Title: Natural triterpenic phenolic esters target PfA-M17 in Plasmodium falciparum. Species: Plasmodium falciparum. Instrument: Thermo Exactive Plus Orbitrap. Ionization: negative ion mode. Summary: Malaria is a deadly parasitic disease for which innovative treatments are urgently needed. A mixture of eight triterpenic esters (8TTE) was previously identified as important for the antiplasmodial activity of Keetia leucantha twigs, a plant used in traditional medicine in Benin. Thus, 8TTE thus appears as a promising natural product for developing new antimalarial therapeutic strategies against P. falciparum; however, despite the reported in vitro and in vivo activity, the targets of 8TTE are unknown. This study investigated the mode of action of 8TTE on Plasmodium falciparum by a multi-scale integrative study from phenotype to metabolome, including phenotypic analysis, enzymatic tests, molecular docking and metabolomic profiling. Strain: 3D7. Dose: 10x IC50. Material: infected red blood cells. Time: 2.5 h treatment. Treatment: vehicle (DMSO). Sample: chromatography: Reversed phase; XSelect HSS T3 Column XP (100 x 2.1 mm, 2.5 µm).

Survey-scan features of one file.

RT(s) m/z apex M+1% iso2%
1156 347.209 7.3e5 - -
1156 368.206 6.7e5 - -
1156 510.389 6.5e5 - -
1156 605.462 6.2e5 - -
1156 318.208 5.9e5 - -
1156 400.288 5.2e5 - -
1156 610.513 4.9e5 - -
1156 418.314 4.7e5 - -
1156 624.456 4.5e5 - -
1157 428.311 2.7e6 24 -
1157 423.321 1.7e6 27 -
1157 697.536 1.1e6 - -
1157 702.515 1.1e6 47 -
1157 659.473 9.4e5 - -
1157 308.186 7.0e5 - -
1157 429.295 3.0e6 23 -
1157 661.452 1.8e6 42 -
1157 351.227 1.0e6 - -
1157 575.415 9.8e5 34 -
1157 410.290 8.3e5 - -
1157 401.264 8.1e5 - -
1157 569.415 7.9e5 - -
1158 356.243 2.3e6 21 -
1158 631.478 1.2e6 53 -
1158 345.238 1.2e6 - -
1158 609.409 1.1e6 28 -
1158 426.321 4.7e5 - -
1159 625.513 2.9e6 38 -
1159 329.196 1.4e6 - -
1159 372.238 1.3e6 - -
1159 567.436 1.2e6 30 -
1159 603.436 1.1e6 38 -
1159 551.441 7.3e5 - -
1159 561.389 5.8e5 - -
1159 551.405 5.0e5 - -
1159 567.472 1.8e6 36 -
1159 269.175 1.2e6 - -
1159 440.300 6.2e5 - -
1159 322.274 6.2e5 - -
1159 720.550 5.0e5 - -
1160 358.222 2.8e6 18 -
1160 567.399 1.8e6 35 -
1160 581.415 1.7e6 36 -
1160 563.404 1.4e6 36 -
1160 400.232 1.3e6 25 -
1160 442.316 1.3e6 27 -
1160 386.253 1.2e6 - -
1160 368.290 9.4e5 - -
1160 583.467 8.9e5 31 -
1160 253.167 8.7e5 - -
1160 456.295 8.7e5 - -
1160 437.337 8.5e5 32 -
1160 293.222 8.5e5 - -
1160 497.394 7.6e5 - -
1160 343.225 7.3e5 - -
1160 611.425 5.8e5 - -
1160 317.251 4.8e5 - -
1160 386.217 4.7e5 - -
1160 534.389 4.4e5 - -
1160 403.258 4.4e5 - -
1160 582.447 3.0e6 38 -
1160 559.373 2.7e6 37 -
1160 269.186 2.4e6 16 -
1160 523.373 1.5e6 38 -
1160 329.207 7.3e5 - -
1160 512.357 5.6e5 - -
1160 438.284 4.9e5 - -
1160 522.342 4.4e5 - -
1161 537.389 3.3e6 30 -
1161 583.431 1.6e6 28 -
1161 316.248 2.0e6 - -
1161 578.415 9.3e5 41 -
1161 526.420 8.8e5 32 -
1161 256.227 6.0e5 - -
1161 302.232 5.6e5 - -
1162 266.212 3.7e6 18 -
1162 304.192 2.3e6 15 -
1162 509.394 1.6e6 25 -
1162 553.420 1.3e6 30 -
1162 511.373 1.3e6 - -
1162 520.363 1.0e6 - -
1162 350.280 8.7e5 - -
1162 471.342 8.1e5 - -
1162 493.363 6.5e5 - -
1162 503.369 6.4e5 - -
1162 348.199 6.1e5 - -
1162 303.196 5.8e5 - -
1162 481.363 5.6e5 - -
1162 395.326 5.5e5 - -
1162 541.384 5.4e5 - -
1162 291.170 5.3e5 - -
1162 566.415 5.1e5 - -
1162 357.190 5.1e5 - -
1162 652.524 4.4e5 - -
1162 543.400 1.5e6 - -
1162 389.256 1.4e6 23 34
1162 302.188 1.3e6 23 36
1162 369.311 1.1e6 - -
1162 391.236 4.8e5 - -
1162 267.207 4.7e5 - -
1163 524.405 3.3e6 28 -
1163 328.248 1.6e6 19 -
1163 293.186 1.3e6 - -
1163 351.204 9.3e5 - -
1163 388.269 7.8e5 - -
1164 317.199 4.3e6 15 33
1164 369.274 2.2e6 23 -
1164 425.264 1.5e6 25 -
1164 336.194 9.5e5 - -
1164 333.217 9.4e5 - -
1164 322.201 8.8e5 - -
1164 382.222 7.4e5 - -
1164 480.343 6.5e5 - -
1164 301.204 6.4e5 - -
1164 324.194 6.3e5 - -
1164 413.337 6.1e5 - -
1164 508.373 6.0e5 - -
1164 409.342 5.0e5 - -
1164 424.342 4.9e5 - -
1164 411.248 4.9e5 - -
1164 288.217 2.6e6 16 -
1164 325.249 1.8e6 24 -
1164 352.212 9.6e5 - -
1164 391.272 7.0e5 - -
1164 250.180 6.2e5 - -
1164 499.374 6.2e5 - -
1164 356.199 4.5e5 - -
1165 470.394 8.0e5 - -
1165 268.154 4.4e5 - -
1165 609.519 3.8e6 38 -
1165 608.535 3.4e6 37 -
1165 415.316 2.5e6 21 -
1165 363.228 2.0e6 25 -
1165 627.529 1.8e6 31 -
1165 576.399 8.8e5 31 -
1165 367.245 8.0e5 - -
1165 683.494 7.0e5 35 -
1165 432.329 6.1e5 - -
1165 498.389 6.1e5 - -
1165 367.223 5.3e5 - -
1165 951.252 5.1e5 - -
1165 475.123 4.3e5 - -
1166 294.217 3.7e6 18 -
1166 723.561 1.3e6 37 -
1166 647.534 1.2e6 42 -
1166 649.489 1.2e6 - -
1166 624.529 8.8e5 44 -
1166 592.540 7.8e5 - -
1166 656.483 7.6e5 40 -
1166 607.503 6.5e5 41 -
1166 716.532 5.8e5 45 -
1166 336.289 5.1e5 - -
1166 349.212 4.8e5 - -
1166 668.483 1.7e6 36 -
1166 362.282 1.5e6 22 33
1166 543.472 1.2e6 30 -
1166 652.490 1.2e6 39 -
1166 694.571 1.2e6 48 -
1166 721.546 8.6e5 41 -
1166 555.472 8.4e5 37 -
1166 688.488 7.7e5 47 -
1166 664.452 5.8e5 - -
1166 553.457 5.6e5 - -
1166 640.524 5.0e5 - -
1166 684.478 4.6e5 - -
1166 709.510 4.6e5 - -
1167 387.326 4.5e6 21 96
1167 386.326 2.6e6 - -
1167 611.535 1.2e6 33 -
1167 719.530 9.8e5 45 -
1167 402.338 9.6e5 - -
1167 665.483 9.5e5 55 44
1167 543.222 7.0e5 - -
1167 678.467 4.5e5 - -
1167 313.212 3.3e6 19 -
1167 373.233 1.8e6 18 -
1167 665.520 9.9e5 38 -
1167 579.472 8.4e5 - -
1167 610.551 6.6e5 - -
1167 707.493 6.4e5 - -
1167 690.504 6.2e5 - -
1167 623.498 5.5e5 - -
1167 429.276 5.5e5 - -
1167 557.488 5.1e5 - -
1167 721.508 4.9e5 - -
1168 667.499 4.5e6 39 9
1168 357.275 3.1e6 22 -
1168 356.207 2.8e6 17 -
1168 320.222 2.6e6 22 -
1168 290.196 2.1e6 16 -
1168 716.483 1.9e6 36 -
1168 527.477 1.8e6 34 -
1168 473.283 1.6e6 23 -
1168 681.514 1.4e6 35 -
1168 662.582 1.4e6 48 -
1168 634.478 1.1e6 40 -
1168 666.468 1.0e6 40 -
1168 663.467 8.8e5 44 -
1168 403.235 8.4e5 - -
1168 472.286 8.0e5 - -
1168 614.436 6.1e5 - -
1168 408.308 6.0e5 - -
1168 681.477 5.7e5 - -
1168 723.525 5.5e5 - -
1168 739.556 5.3e5 - -
1168 537.462 5.3e5 - -
1168 452.384 5.0e5 - -
1168 675.529 4.9e5 - -
1168 485.430 4.8e5 - -
1168 626.545 4.7e5 - -
1168 707.530 4.4e5 - -
1168 594.409 4.4e5 - -
1169 593.524 2.6e6 37 -
1169 408.237 2.2e6 24 -
1169 367.272 1.1e6 - -
1169 431.311 6.8e5 - -
1169 296.205 6.5e5 - -
1169 691.498 6.1e5 - -
1169 349.189 6.1e5 - -
1169 597.519 6.1e5 - -
1169 692.483 5.7e5 - -
1169 367.276 5.0e5 - -
1169 333.230 4.9e5 - -
1169 334.201 4.8e5 - -
1169 333.194 4.4e5 - -
1169 703.535 1.6e6 46 -
1169 336.217 1.3e6 - -
1169 583.503 7.7e5 33 -
1169 624.457 6.6e5 - -
1169 384.193 5.4e5 - -
1170 354.264 7.7e5 - -
1170 355.295 7.2e5 - -
1170 306.183 4.9e5 - -
1170 650.544 4.6e5 - -
1170 636.530 2.5e6 38 -
1170 325.201 2.4e6 20 -
1170 371.245 2.3e6 35 31
1170 359.210 9.6e5 - -
1170 384.274 9.5e5 - -
1170 263.212 8.9e5 - -
1170 395.254 7.3e5 - -
1170 318.208 5.3e5 - -
1170 523.410 4.8e5 - -
1170 364.259 4.6e5 - -
1171 435.285 2.9e6 26 -
1171 323.233 2.7e6 21 -
1171 384.257 2.0e6 - -
1171 634.440 6.6e5 - -
1171 537.400 6.0e5 - -
1171 336.228 4.6e5 - -
1171 566.415 2.7e6 37 -
1171 609.456 2.2e6 32 -
1171 536.369 2.0e6 33 -
1171 620.425 1.5e6 35 -
1171 590.415 8.6e5 33 -
1171 552.400 6.1e5 - -
1171 469.363 5.0e5 - -
1171 582.419 4.8e5 - -
1172 355.259 2.6e6 20 -
1172 360.219 1.5e6 - -
1172 349.248 1.4e6 24 -
1172 280.178 1.4e6 - -
1172 294.170 9.6e5 - -
1172 447.133 7.2e5 - -
1172 295.238 5.6e5 - -
1173 294.206 2.1e6 15 -
1173 409.269 2.0e6 21 -
1173 604.467 1.5e6 37 -
1173 592.430 1.3e6 37 -
1173 525.389 1.3e6 30 -
1173 441.404 1.1e6 - -
1173 555.399 9.3e5 25 -
1173 622.441 8.3e5 35 -
1173 636.457 7.7e5 - -
1173 265.180 6.4e5 - -
1173 287.205 4.9e5 - -
1173 606.410 4.9e5 - -
1173 557.415 4.4e5 - -
1173 328.239 4.4e5 - -
1173 279.159 3.4e6 18 -
1173 567.399 3.2e6 34 -
1173 633.446 2.4e6 30 -
1173 535.410 1.3e6 33 -
1173 638.473 1.1e6 40 -
1173 618.446 1.0e6 - -
1173 422.290 9.7e5 - -
1173 597.410 9.3e5 - -
1173 598.442 9.0e5 34 -
1173 404.225 8.8e5 - -
1173 644.462 8.6e5 47 -
1173 330.208 7.3e5 - -
1173 564.399 6.8e5 - -
1173 589.383 5.0e5 - -
1173 550.421 4.6e5 - -
1174 551.405 2.7e6 31 -
1174 316.227 1.2e6 23 -
1174 591.436 7.1e5 - -
1174 582.410 6.4e5 - -
1174 527.405 6.4e5 - -
1174 495.342 6.2e5 - -
1174 608.462 5.7e5 - -
1174 552.436 5.0e5 - -
1174 606.446 4.7e5 - -
1174 568.431 2.9e6 33 -
1174 318.227 2.1e6 21 -
1174 620.462 6.2e5 - -
1174 258.206 5.3e5 - -
1174 747.561 5.0e5 - -
1174 596.507 4.8e5 - -
1174 565.384 4.4e5 - -
1175 385.306 3.9e6 25 -
1175 370.214 2.4e6 28 39
1175 619.430 2.0e6 30 -
1175 661.550 1.4e6 - -
1175 374.215 1.3e6 - -
1175 569.415 1.0e6 33 -
1175 580.431 8.5e5 45 -
1175 649.441 4.6e5 - -
1175 350.232 4.4e6 23 -
1175 314.233 1.6e6 19 -
1175 539.405 1.5e6 29 -
1175 386.209 1.4e6 21 33
1175 410.253 1.1e6 - -
1175 400.232 1.0e6 - -
1175 357.227 9.2e5 - -
1175 357.311 9.0e5 - -
1175 427.352 6.6e5 - -
1175 497.358 6.4e5 - -
1175 298.237 5.7e5 - -
1175 683.566 5.2e5 - -
1175 385.225 5.0e5 - -
1175 622.478 4.5e5 - -
1176 346.222 3.2e6 19 -
1176 335.209 2.9e6 13 32
1176 332.222 2.1e6 19 -
1176 293.186 2.0e6 19 -
1176 325.249 1.7e6 19 -
1176 549.389 1.6e6 28 -
1176 334.178 1.4e6 - -
1176 285.125 1.1e6 - -
1176 322.238 1.0e6 - -
1176 361.225 9.5e5 - -
1176 316.248 9.1e5 - -
1176 343.223 8.9e5 - -
1176 274.201 7.0e5 - -
1176 364.212 6.8e5 - -
1176 319.215 6.4e5 - -
1176 417.332 5.7e5 - -
1176 347.209 4.9e5 - -
1176 465.295 4.8e5 - -
1176 305.207 4.9e5 - -
1176 317.199 4.8e5 - -
1177 306.183 1.6e6 - -
1177 450.345 1.3e6 - -
1177 308.180 5.6e5 - -
1177 407.267 5.5e5 - -
1178 329.243 4.6e6 16 -
1178 278.175 4.4e6 14 -
1178 358.258 3.6e6 14 95
1178 316.167 2.9e6 17 32
1178 326.197 2.8e6 - -
1178 389.243 1.4e6 31 28
1178 474.389 1.4e6 26 -
1178 579.400 1.2e6 36 -
1178 392.243 1.1e6 - -
1178 341.196 9.8e5 - -
1178 413.264 9.3e5 - -
1178 334.201 6.5e5 - -
1178 405.274 5.3e5 - -
1178 563.404 3.6e6 35 -
1178 593.415 2.4e6 31 -
1178 384.238 1.6e6 22 -
1178 292.191 1.5e6 20 -
1178 403.259 1.3e6 34 -
1178 594.447 1.2e6 32 -
1178 347.233 1.1e6 - -
1178 464.300 9.6e5 - -
1178 573.389 6.2e5 - -
1178 331.223 6.2e5 - -
1178 662.473 4.6e5 - -
1178 523.373 4.5e5 - -
1178 440.300 4.3e5 - -
1179 382.259 4.6e6 22 -
1179 521.358 1.9e6 33 -
1179 577.420 1.6e6 - -
1179 581.415 1.6e6 37 -
1179 589.420 1.1e6 - -
1179 565.420 1.1e6 - -
1179 306.206 1.0e6 - -
1179 507.342 8.4e5 - -
1179 436.305 7.5e5 - -
1179 357.190 6.0e5 - -
1179 489.332 5.1e5 - -
1179 429.295 3.1e6 - -
1179 509.358 1.6e6 36 -
1179 386.253 1.4e6 22 -
1179 424.305 1.3e6 23 -
1179 561.389 1.1e6 - -
1179 336.253 9.8e5 - -
1179 343.225 9.7e5 - -
